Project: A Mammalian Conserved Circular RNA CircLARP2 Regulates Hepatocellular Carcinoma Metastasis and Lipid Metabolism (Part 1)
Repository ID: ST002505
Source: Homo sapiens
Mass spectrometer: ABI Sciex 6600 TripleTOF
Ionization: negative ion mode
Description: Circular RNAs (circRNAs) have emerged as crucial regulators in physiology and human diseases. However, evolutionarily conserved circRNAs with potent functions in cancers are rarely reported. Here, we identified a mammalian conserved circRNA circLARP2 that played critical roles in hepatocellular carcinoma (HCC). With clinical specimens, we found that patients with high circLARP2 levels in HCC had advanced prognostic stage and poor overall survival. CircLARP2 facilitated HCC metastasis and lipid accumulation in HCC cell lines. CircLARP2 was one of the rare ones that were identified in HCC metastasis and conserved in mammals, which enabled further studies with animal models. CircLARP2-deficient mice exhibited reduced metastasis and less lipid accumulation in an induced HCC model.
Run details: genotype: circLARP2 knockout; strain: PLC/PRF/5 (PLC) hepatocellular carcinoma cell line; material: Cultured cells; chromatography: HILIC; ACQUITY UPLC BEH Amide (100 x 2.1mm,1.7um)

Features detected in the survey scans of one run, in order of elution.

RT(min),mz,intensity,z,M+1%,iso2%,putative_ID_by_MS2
5.02,143.020,1.8e4,-,-,-,
5.03,903.008,1.4e4,-,-,-,
5.03,179.054,1.1e4,-,-,-,
5.04,225.026,1.7e4,-,-,-,
5.04,738.999,1.4e4,-,-,-,
5.05,985.005,1.3e4,-,-,-,
5.06,1084.562,9.6e3,1,27,-,
5.07,141.016,2.3e6,1,4,-,
5.07,442.066,9.9e4,-,-,-,
5.07,606.074,7.8e4,1,18,-,
5.07,688.079,7.6e4,1,23,-,
5.07,770.084,5.8e4,1,22,-,
5.07,852.086,4.0e4,1,28,-,
5.07,278.066,2.7e4,1,18,-,
5.08,196.059,9.4e4,1,10,-,
5.08,524.071,7.6e4,1,18,-,
5.08,360.064,6.3e4,1,17,-,
5.08,278.060,3.3e4,-,-,-,
5.08,934.094,2.9e4,1,25,-,
5.08,114.056,2.3e4,1,5,-,
5.08,1016.090,2.0e4,1,26,-,
5.08,657.000,1.1e4,-,-,-,
5.08,1098.099,1.1e4,1,43,-,
5.11,389.034,5.0e4,-,-,-,
5.13,374.043,9.3e4,-,-,-,
5.13,396.022,3.0e4,-,-,-,
5.13,1030.069,2.0e4,1,46,12,
5.13,1112.078,1.6e4,1,25,12,
5.15,210.038,2.4e5,-,-,-,
5.15,456.047,1.4e5,-,-,-,
5.15,128.035,1.3e5,1,7,-,
5.15,538.050,9.4e4,1,16,4,
5.15,620.056,9.2e4,1,23,-,
5.15,702.060,7.5e4,1,31,8,C20H23F3NO23-
5.15,784.060,7.3e4,1,27,-,
5.15,560.038,6.2e4,-,-,-,
5.15,478.030,5.2e4,1,15,-,
5.15,642.035,4.4e4,-,-,-,
5.15,866.071,4.3e4,1,25,11,
5.15,724.039,4.2e4,-,-,-,
